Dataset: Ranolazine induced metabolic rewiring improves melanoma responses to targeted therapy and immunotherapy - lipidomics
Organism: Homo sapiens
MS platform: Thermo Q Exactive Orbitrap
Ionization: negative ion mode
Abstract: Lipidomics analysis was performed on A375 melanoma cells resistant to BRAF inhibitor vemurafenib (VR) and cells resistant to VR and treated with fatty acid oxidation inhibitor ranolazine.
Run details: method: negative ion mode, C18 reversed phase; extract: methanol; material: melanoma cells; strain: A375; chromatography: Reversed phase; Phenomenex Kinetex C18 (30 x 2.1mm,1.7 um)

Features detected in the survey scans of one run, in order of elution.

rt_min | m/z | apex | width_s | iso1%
1.71 | 212.9102 | 9.5e3 | 8 | -
1.71 | 181.1592 | 7.6e3 | 4 | -
1.71 | 433.2082 | 1.2e4 | 16 | -
1.71 | 389.2187 | 1.0e4 | 8 | -
1.71 | 399.2029 | 1.0e4 | 7 | -
1.71 | 234.9711 | 9.5e3 | 4 | -
1.71 | 397.2597 | 8.4e3 | 10 | -
1.71 | 176.9596 | 8.3e3 | 3 | -
1.71 | 355.2129 | 7.8e3 | 6 | -
1.72 | 186.1210 | 1.3e4 | 108 | -
1.72 | 127.0752 | 9.0e3 | 6 | -
1.72 | 231.1237 | 8.3e3 | 4 | -
1.72 | 142.0499 | 7.7e3 | 2 | -
1.72 | 314.1978 | 7.4e3 | 3 | -
1.73 | 154.0500 | 8.1e3 | 5 | -
1.73 | 343.2492 | 1.8e4 | 45 | -
1.73 | 253.1082 | 9.4e3 | 5 | -
1.74 | 158.0814 | 9.6e3 | 11 | -
1.74 | 323.1866 | 9.3e3 | 3 | -
1.75 | 501.6658 | 1.1e5 | 3 | 40
1.75 | 255.2466 | 1.7e4 | 4 | -
1.75 | 238.9126 | 1.5e4 | 37 | -
1.75 | 367.0458 | 1.3e4 | 2 | -
1.75 | 489.2501 | 1.0e4 | 9 | -
1.75 | 642.3288 | 1.6e4 | 3 | -
1.75 | 369.1922 | 1.2e4 | 3 | -
1.75 | 404.2740 | 9.6e3 | 2 | -
1.75 | 228.1685 | 9.5e3 | 2 | -
1.75 | 425.2915 | 9.0e3 | 3 | -
1.75 | 369.3013 | 9.0e3 | 8 | -
1.75 | 208.0976 | 8.9e3 | 8 | -
1.75 | 487.2918 | 8.1e3 | 4 | -
1.75 | 321.1741 | 7.7e3 | 2 | -
1.75 | 223.0196 | 7.5e3 | 4 | -
1.76 | 307.1920 | 1.3e4 | 3 | -
1.76 | 569.2740 | 1.3e4 | 8 | -
1.76 | 189.0300 | 1.0e4 | 3 | -
1.76 | 286.2108 | 9.8e3 | 13 | -
1.76 | 270.1642 | 7.4e3 | 10 | -
1.77 | 315.2543 | 5.4e4 | 17 | -
1.77 | 494.2526 | 1.0e4 | 5 | -
1.77 | 353.2700 | 9.1e3 | 3 | -
1.77 | 303.1816 | 9.1e3 | 9 | -
1.77 | 373.2235 | 8.9e3 | 10 | -
1.77 | 502.0815 | 5.5e4 | 2 | 29
1.77 | 323.1690 | 1.4e4 | 11 | -
1.77 | 485.3125 | 7.4e3 | 4 | -
1.78 | 405.2862 | 4.2e4 | 14 | 29
1.78 | 433.2447 | 1.2e4 | 20 | -
1.78 | 163.0756 | 9.6e3 | 11 | -
1.78 | 431.1925 | 8.4e3 | 2 | -
1.79 | 539.6812 | 3.0e4 | 4 | 67
1.79 | 355.2494 | 2.3e4 | 19 | -
1.79 | 138.0186 | 1.9e4 | 122 | -
1.79 | 130.0862 | 1.0e4 | 19 | -
1.79 | 279.1639 | 3.8e4 | 7 | -
1.79 | 268.2001 | 2.6e4 | 18 | -
1.79 | 501.1346 | 1.0e4 | 3 | -
1.79 | 216.1239 | 7.9e3 | 5 | -
1.80 | 157.0861 | 1.4e5 | 131 | -
1.80 | 399.2755 | 1.9e4 | 18 | -
1.80 | 315.0757 | 1.1e4 | 2 | -
1.80 | 196.8944 | 1.0e4 | 5 | -
1.80 | 443.2655 | 1.0e4 | 9 | -
1.80 | 487.2553 | 7.6e3 | 3 | -
1.81 | 313.0788 | 7.2e4 | 4 | -
1.81 | 297.0474 | 4.5e4 | 7 | -
1.81 | 412.3184 | 2.4e4 | 3 | -
1.81 | 381.2048 | 1.4e4 | 2 | -
1.81 | 314.0784 | 1.2e4 | 3 | -
1.81 | 178.0979 | 9.2e3 | 4 | -
1.81 | 298.0470 | 9.1e3 | 2 | -
1.81 | 345.1923 | 8.6e3 | 4 | -
1.82 | 346.2601 | 2.5e4 | 11 | -
1.82 | 429.2497 | 9.1e3 | 13 | -
1.82 | 156.0657 | 8.8e3 | 7 | -
1.83 | 186.1574 | 2.9e4 | 89 | -
1.83 | 182.9207 | 9.1e3 | 11 | -
1.83 | 361.2237 | 8.2e3 | 2 | -
1.83 | 619.2896 | 1.6e5 | 5 | 38
1.83 | 396.1464 | 2.6e4 | 3 | -
1.83 | 568.2681 | 1.5e4 | 3 | -
1.83 | 162.0592 | 1.0e4 | 2 | -
1.84 | 520.2680 | 1.8e4 | 4 | -
1.84 | 393.1721 | 1.8e4 | 4 | -
1.84 | 595.2899 | 1.5e4 | 6 | -
1.84 | 544.2682 | 8.5e3 | 2 | -
1.84 | 183.0112 | 8.4e3 | 2 | -
1.85 | 267.1969 | 1.5e5 | 17 | -
1.85 | 397.2268 | 1.2e5 | 4 | 19
1.85 | 253.1082 | 9.8e3 | 6 | -
1.85 | 219.0070 | 9.5e3 | 6 | -
1.85 | 176.9596 | 7.5e3 | 5 | -
1.85 | 233.1546 | 8.1e4 | 5 | 18
1.85 | 441.2531 | 6.5e4 | 4 | 21
1.85 | 228.9790 | 2.3e4 | 102 | -
1.85 | 421.2814 | 1.3e4 | 4 | -
1.85 | 291.2003 | 1.3e4 | 4 | -
1.85 | 183.1133 | 1.0e4 | 7 | -
1.85 | 357.2650 | 1.0e4 | 11 | -
1.85 | 307.1926 | 9.9e3 | 4 | -
1.85 | 165.0549 | 7.3e3 | 6 | -
1.86 | 485.2790 | 4.1e4 | 4 | 27
1.86 | 180.9228 | 1.5e4 | 41 | -
1.86 | 311.2959 | 1.2e4 | 17 | -
1.86 | 383.2443 | 1.1e4 | 13 | -
1.86 | 617.3569 | 1.0e4 | 2 | -
1.86 | 221.0817 | 8.2e3 | 5 | -
1.86 | 275.1141 | 8.1e3 | 5 | -
1.86 | 503.2866 | 8.0e3 | 4 | -
1.87 | 529.3045 | 2.3e4 | 8 | -
1.87 | 343.2281 | 2.0e4 | 3 | -
1.87 | 573.3303 | 1.8e4 | 11 | -
1.87 | 367.2493 | 9.0e3 | 11 | -
1.87 | 291.1607 | 1.9e4 | 4 | -
1.87 | 247.1705 | 1.4e4 | 7 | -
1.87 | 431.1927 | 9.3e3 | 4 | -
1.88 | 425.2913 | 9.9e3 | 7 | -
1.88 | 415.2704 | 9.0e3 | 3 | -
1.89 | 555.2731 | 3.7e4 | 4 | 33
1.89 | 293.2126 | 2.7e4 | 14 | -
1.89 | 374.1401 | 1.8e4 | 7 | -
1.89 | 200.1369 | 1.1e4 | 20 | -
1.89 | 269.2276 | 9.8e3 | 7 | -
1.89 | 471.2966 | 8.6e3 | 5 | -
1.89 | 285.2438 | 3.6e4 | 22 | -
1.89 | 351.2159 | 2.3e4 | 13 | -
1.89 | 570.2843 | 1.7e4 | 4 | -
1.89 | 182.9496 | 1.5e4 | 36 | -
1.89 | 519.2974 | 1.4e4 | 7 | -
1.89 | 645.3055 | 1.3e4 | 4 | -
1.89 | 174.8603 | 1.0e4 | 16 | -
1.89 | 439.3068 | 7.8e3 | 5 | -
1.90 | 319.2281 | 4.6e4 | 9 | -
1.90 | 701.3337 | 1.6e4 | 4 | -
1.90 | 178.8582 | 1.2e4 | 32 | -
1.90 | 271.9408 | 9.1e3 | 3 | -
1.91 | 141.0540 | 1.1e4 | 3 | -
1.91 | 339.1816 | 9.6e3 | 6 | -
1.91 | 503.2504 | 8.7e3 | 4 | -
1.91 | 323.1902 | 2.1e4 | 6 | -
1.91 | 434.2370 | 1.6e4 | 3 | -
1.91 | 391.1981 | 1.1e4 | 15 | -
1.91 | 164.0344 | 1.0e4 | 2 | -
1.91 | 221.0817 | 8.8e3 | 5 | -
1.91 | 231.1238 | 8.7e3 | 4 | -
1.91 | 270.1637 | 7.1e3 | 2 | -
1.92 | 429.3339 | 4.2e4 | 5 | 30
1.92 | 451.1516 | 4.1e4 | 4 | -
1.92 | 413.2913 | 1.7e4 | 25 | -
1.92 | 421.2268 | 1.5e4 | 2 | -
1.92 | 235.1339 | 1.1e4 | 26 | -
1.92 | 386.2374 | 9.9e3 | 2 | -
1.92 | 344.1737 | 4.8e4 | 2 | -
1.92 | 410.2374 | 1.6e4 | 2 | -
1.92 | 328.2578 | 1.1e4 | 11 | -
1.92 | 305.1610 | 1.1e4 | 8 | -
1.92 | 499.3280 | 9.2e3 | 8 | -
1.94 | 367.2155 | 2.2e4 | 4 | -
1.94 | 337.1852 | 1.5e4 | 10 | -
1.94 | 457.2812 | 1.2e4 | 19 | -
1.95 | 281.2126 | 4.3e4 | 17 | -
1.95 | 297.1710 | 1.1e4 | 4 | -
1.95 | 223.1701 | 1.1e4 | 9 | -
1.95 | 526.3156 | 6.0e4 | 4 | 32
1.95 | 410.1621 | 2.4e4 | 3 | -
1.95 | 339.2542 | 1.9e4 | 38 | -
1.95 | 411.2409 | 1.7e4 | 9 | -
1.95 | 158.0814 | 1.1e4 | 4 | -
1.95 | 156.0657 | 9.7e3 | 7 | -
1.95 | 419.2656 | 8.9e3 | 3 | -
1.95 | 197.9060 | 8.8e3 | 10 | -
1.95 | 291.1606 | 8.2e3 | 2 | -
1.96 | 515.6812 | 3.1e4 | 3 | 50
1.96 | 407.1878 | 2.1e4 | 4 | -
1.96 | 147.7880 | 1.5e4 | 3 | -
1.96 | 337.2380 | 1.4e4 | 22 | -
1.96 | 455.2666 | 1.4e4 | 11 | -
1.96 | 170.0815 | 1.0e4 | 11 | -
1.96 | 267.1603 | 8.1e3 | 4 | -
1.97 | 331.2130 | 1.8e4 | 5 | -
1.97 | 477.2703 | 1.2e4 | 20 | -
1.97 | 181.0976 | 1.0e4 | 7 | -
1.97 | 182.0816 | 9.9e3 | 20 | -
1.97 | 571.2902 | 3.9e4 | 3 | -
1.97 | 611.0376 | 2.5e4 | 3 | -
1.97 | 499.2931 | 1.3e4 | 4 | -
1.97 | 178.9720 | 1.0e4 | 5 | -
1.97 | 381.1135 | 1.0e4 | 2 | -
1.97 | 259.9519 | 9.2e3 | 6 | -
1.98 | 345.2437 | 5.1e4 | 3 | -
1.98 | 496.2686 | 2.8e4 | 4 | -
1.98 | 493.2652 | 1.2e4 | 7 | -
1.98 | 427.2337 | 9.3e3 | 7 | -
1.98 | 361.2236 | 8.9e3 | 3 | -
1.99 | 200.8584 | 8.1e4 | 55 | -
1.99 | 522.2841 | 7.7e4 | 8 | 30
1.99 | 211.1700 | 3.5e4 | 45 | -
1.99 | 483.2736 | 2.6e4 | 2 | -
1.99 | 498.2630 | 2.2e4 | 5 | -
1.99 | 404.2738 | 1.4e4 | 17 | -
1.99 | 761.3913 | 1.4e4 | 3 | -
1.99 | 141.0546 | 1.4e4 | 7 | -
1.99 | 411.3482 | 1.3e4 | 3 | -
1.99 | 415.3068 | 1.1e4 | 14 | -
1.99 | 383.2079 | 9.7e3 | 8 | -
1.99 | 144.1101 | 8.2e3 | 5 | -
1.99 | 567.2980 | 1.6e4 | 8 | -
1.99 | 483.3331 | 1.3e4 | 13 | -
1.99 | 228.1685 | 1.1e4 | 10 | -
1.99 | 225.0251 | 1.1e4 | 5 | -
1.99 | 333.1922 | 8.8e3 | 4 | -
2.01 | 441.3590 | 1.5e4 | 10 | -
2.01 | 475.3432 | 1.4e4 | 3 | -
2.01 | 357.2650 | 9.7e3 | 6 | -
2.01 | 132.8991 | 9.2e3 | 7 | -
2.01 | 515.2862 | 8.7e3 | 6 | -
2.02 | 271.2281 | 1.3e5 | 28 | 19
2.02 | 200.1732 | 1.2e5 | 17 | -
2.02 | 510.3204 | 1.7e4 | 5 | -
2.02 | 337.2060 | 1.4e5 | 4 | 21
2.02 | 333.2287 | 1.0e5 | 4 | 17
2.02 | 597.3054 | 9.6e4 | 4 | 30
2.02 | 564.0971 | 5.3e4 | 3 | 31
2.02 | 281.1746 | 1.3e4 | 16 | -
2.02 | 167.0818 | 1.2e4 | 11 | -
2.02 | 172.0972 | 1.0e4 | 9 | -
2.02 | 209.1544 | 9.7e3 | 21 | -
2.02 | 321.2437 | 8.3e3 | 3 | -
2.03 | 552.3312 | 1.3e5 | 8 | 32
2.03 | 148.0758 | 1.1e4 | 14 | -
2.03 | 365.2695 | 1.1e4 | 13 | -
2.03 | 497.3490 | 1.0e4 | 7 | -
2.03 | 543.3191 | 9.9e3 | 5 | -
2.03 | 369.3012 | 8.0e3 | 5 | -
2.04 | 221.1544 | 3.5e4 | 4 | -
2.04 | 478.2936 | 1.2e4 | 5 | -
2.04 | 487.2551 | 1.2e4 | 12 | -
2.04 | 501.2707 | 1.0e4 | 10 | -
2.04 | 250.1450 | 8.3e4 | 4 | 18
2.04 | 289.1658 | 1.1e4 | 8 | -
2.04 | 499.2926 | 1.1e4 | 3 | -
2.04 | 137.0233 | 1.0e4 | 9 | -
2.05 | 307.1951 | 6.4e4 | 5 | 18
2.05 | 158.0814 | 1.2e4 | 8 | -
2.05 | 361.2427 | 8.3e3 | 4 | -
2.06 | 403.2705 | 6.1e4 | 14 | -
2.06 | 409.2362 | 4.1e4 | 3 | -
2.06 | 197.9060 | 1.0e4 | 3 | -
2.06 | 261.1346 | 9.6e3 | 3 | -
2.06 | 602.3470 | 9.0e4 | 6 | 35
2.06 | 381.2320 | 8.6e4 | 3 | 23
2.06 | 450.2631 | 5.1e4 | 9 | 25
2.06 | 388.2531 | 4.4e4 | 3 | 34
2.06 | 403.2342 | 1.1e4 | 7 | -
2.06 | 132.8991 | 9.3e3 | 4 | -
2.07 | 408.2522 | 1.7e4 | 3 | -
2.07 | 424.1781 | 1.7e4 | 4 | -
2.07 | 421.2041 | 1.2e4 | 3 | -
2.07 | 433.2450 | 1.1e4 | 8 | -
2.07 | 163.0756 | 9.4e3 | 13 | -
2.08 | 509.2887 | 7.0e4 | 3 | 28
2.08 | 425.2582 | 5.4e4 | 3 | -
2.08 | 321.2202 | 2.8e4 | 9 | -
2.08 | 540.3314 | 2.7e4 | 13 | 47
2.08 | 626.3473 | 2.3e4 | 6 | -
2.08 | 427.3069 | 2.0e4 | 32 | -
2.08 | 557.3345 | 1.9e4 | 7 | -
2.08 | 415.2708 | 1.8e4 | 13 | -
2.08 | 449.3126 | 1.5e4 | 3 | -
2.08 | 483.3695 | 1.1e4 | 7 | -
2.09 | 469.2836 | 3.2e4 | 3 | -
2.09 | 513.3095 | 2.4e4 | 4 | -
2.09 | 585.3071 | 1.5e4 | 2 | -
2.09 | 235.1339 | 1.0e4 | 2 | -
2.09 | 633.3079 | 1.7e4 | 3 | -
2.09 | 312.2629 | 1.1e4 | 6 | -
2.09 | 531.2815 | 9.3e3 | 4 | -
2.10 | 1395.7508 | 3.8e4 | 2 | 189
2.10 | 249.1860 | 2.2e4 | 4 | -
2.10 | 615.2979 | 1.1e4 | 2 | -
2.10 | 165.0661 | 1.0e4 | 3 | -
2.11 | 524.2786 | 1.8e5 | 5 | 32
2.11 | 578.3469 | 1.0e5 | 8 | 28
2.11 | 165.0400 | 8.0e4 | 4 | -
2.11 | 149.0086 | 6.6e4 | 3 | -
2.11 | 503.2864 | 1.3e4 | 16 | -
2.11 | 524.3361 | 7.3e4 | 4 | 37
2.11 | 435.2509 | 3.4e4 | 4 | -
2.11 | 401.2547 | 1.5e4 | 26 | -
2.11 | 152.0707 | 1.0e4 | 14 | -
2.11 | 303.2334 | 9.8e3 | 5 | -
2.12 | 314.2423 | 1.6e4 | 26 | -
2.12 | 291.1968 | 1.4e4 | 2 | -
2.12 | 415.3070 | 1.2e4 | 7 | -
2.12 | 405.2136 | 1.1e4 | 4 | -
2.12 | 439.3069 | 9.8e3 | 4 | -
2.13 | 417.2864 | 4.0e4 | 7 | -
2.13 | 371.2805 | 3.9e4 | 8 | -
2.13 | 351.2219 | 3.6e4 | 3 | -
2.13 | 347.2594 | 1.3e4 | 2 | -
2.14 | 476.2786 | 7.8e4 | 7 | 29
2.14 | 551.2999 | 3.2e4 | 2 | -
2.14 | 321.2437 | 1.6e4 | 14 | -
2.14 | 355.2130 | 1.1e4 | 3 | -
2.14 | 441.2860 | 8.4e3 | 4 | -
2.14 | 373.2964 | 1.3e4 | 5 | -
2.15 | 321.2108 | 8.0e4 | 4 | 18
2.15 | 429.2862 | 3.9e4 | 10 | -
2.15 | 566.3469 | 3.9e4 | 9 | 38
2.15 | 628.3625 | 3.0e4 | 5 | 52
2.15 | 209.1180 | 1.3e4 | 108 | -
2.15 | 473.2759 | 1.2e4 | 35 | -
2.15 | 373.2236 | 1.2e4 | 18 | -
2.15 | 425.2910 | 1.2e4 | 2 | -
2.15 | 337.2377 | 9.8e3 | 5 | -
2.16 | 1222.1448 | 2.1e4 | 6 | -
2.16 | 571.3498 | 1.7e4 | 9 | -
2.16 | 422.2681 | 1.6e4 | 6 | -
2.16 | 399.3119 | 1.1e4 | 3 | -
2.16 | 517.2655 | 9.9e3 | 5 | -
2.17 | 395.2474 | 3.3e4 | 3 | -
2.17 | 309.2438 | 1.7e4 | 19 | -
2.17 | 609.0582 | 1.4e4 | 2 | -
2.17 | 541.3369 | 1.2e4 | 2 | -
2.17 | 127.0389 | 1.2e4 | 19 | -
2.17 | 549.3676 | 3.3e4 | 3 | -
2.17 | 355.0894 | 2.8e4 | 3 | -
2.17 | 255.2469 | 1.9e4 | 28 | -
2.17 | 403.2340 | 1.3e4 | 9 | -
2.17 | 430.2897 | 1.1e4 | 3 | -
2.17 | 457.2811 | 1.0e4 | 8 | -
2.17 | 329.1247 | 9.5e3 | 4 | -
2.17 | 490.3305 | 8.6e3 | 2 | -
2.18 | 313.2752 | 4.5e4 | 11 | -
2.18 | 439.2734 | 2.3e4 | 5 | -
2.18 | 353.2162 | 2.1e4 | 6 | -
2.18 | 483.2991 | 1.5e4 | 3 | -
2.18 | 369.1921 | 1.3e4 | 22 | -
2.18 | 427.2337 | 1.2e4 | 4 | -
2.18 | 267.1603 | 1.2e4 | 5 | -
2.19 | 457.3660 | 3.3e4 | 3 | -
2.19 | 379.2469 | 3.2e4 | 5 | -
2.19 | 464.2785 | 2.5e4 | 7 | -
2.19 | 168.0658 | 9.6e3 | 6 | -
2.20 | 179.6176 | 1.2e4 | 3 | -
2.20 | 143.0451 | 1.1e4 | 3 | -
2.20 | 525.4165 | 1.1e4 | 5 | -
2.20 | 480.3099 | 6.5e4 | 6 | 37
2.20 | 372.1608 | 2.7e4 | 10 | -
2.20 | 526.2533 | 1.4e4 | 14 | -
2.20 | 148.0758 | 1.3e4 | 12 | -
2.20 | 391.1983 | 1.2e4 | 8 | -
2.20 | 167.0818 | 1.0e4 | 4 | -
2.20 | 144.0655 | 9.1e3 | 7 | -
2.21 | 359.2443 | 7.4e4 | 4 | -
2.21 | 557.3208 | 1.3e4 | 2 | -
2.21 | 449.2401 | 1.3e4 | 6 | -
2.21 | 164.0709 | 1.2e4 | 25 | -
2.22 | 466.3306 | 5.0e4 | 3 | -
2.22 | 467.3366 | 2.6e4 | 4 | -
2.22 | 450.2730 | 2.2e4 | 2 | -
2.22 | 373.2600 | 1.5e4 | 4 | -
2.22 | 281.1397 | 1.3e4 | 37 | -
2.22 | 638.3683 | 1.1e4 | 2 | -
2.23 | 390.2690 | 3.0e4 | 2 | -
2.23 | 451.3432 | 1.4e4 | 11 | -
2.23 | 637.3965 | 3.8e4 | 3 | 57
2.23 | 411.2390 | 1.7e4 | 7 | -
2.23 | 489.2712 | 1.6e4 | 21 | -
2.23 | 557.2778 | 1.3e4 | 2 | -
2.24 | 345.2285 | 1.1e5 | 4 | 20
2.24 | 687.4122 | 4.2e4 | 3 | 43
2.24 | 455.3020 | 1.0e4 | 3 | -
2.25 | 483.4061 | 2.0e4 | 6 | -
2.25 | 621.3346 | 1.8e4 | 2 | -
2.25 | 399.0975 | 1.6e4 | 3 | -
2.25 | 502.2951 | 1.1e4 | 5 | -
2.25 | 297.1712 | 1.1e4 | 16 | -
2.25 | 520.3859 | 2.5e4 | 5 | -
2.25 | 255.2468 | 1.8e4 | 10 | -
2.26 | 506.3250 | 3.5e4 | 7 | -
2.26 | 617.3130 | 2.6e4 | 3 | -
2.26 | 137.0597 | 1.4e4 | 55 | -
2.27 | 567.3783 | 1.8e4 | 2 | -
2.27 | 437.2671 | 2.8e4 | 4 | -
2.27 | 358.2395 | 1.9e4 | 2 | -
2.28 | 299.2593 | 1.5e5 | 23 | 22
2.28 | 492.3465 | 1.4e5 | 5 | 28
2.28 | 538.3520 | 1.2e5 | 5 | 32
2.28 | 251.2018 | 8.0e4 | 6 | -
2.28 | 630.3783 | 2.3e4 | 5 | -
2.28 | 464.3141 | 1.6e4 | 3 | -
2.28 | 325.1660 | 1.5e4 | 15 | -
2.28 | 345.1922 | 1.4e4 | 21 | -
2.29 | 299.2018 | 2.9e4 | 5 | -
2.29 | 418.3094 | 1.8e4 | 4 | -
2.29 | 297.2073 | 1.5e4 | 61 | -
2.29 | 399.2756 | 1.5e4 | 5 | -
2.29 | 219.9774 | 1.4e4 | 3 | -
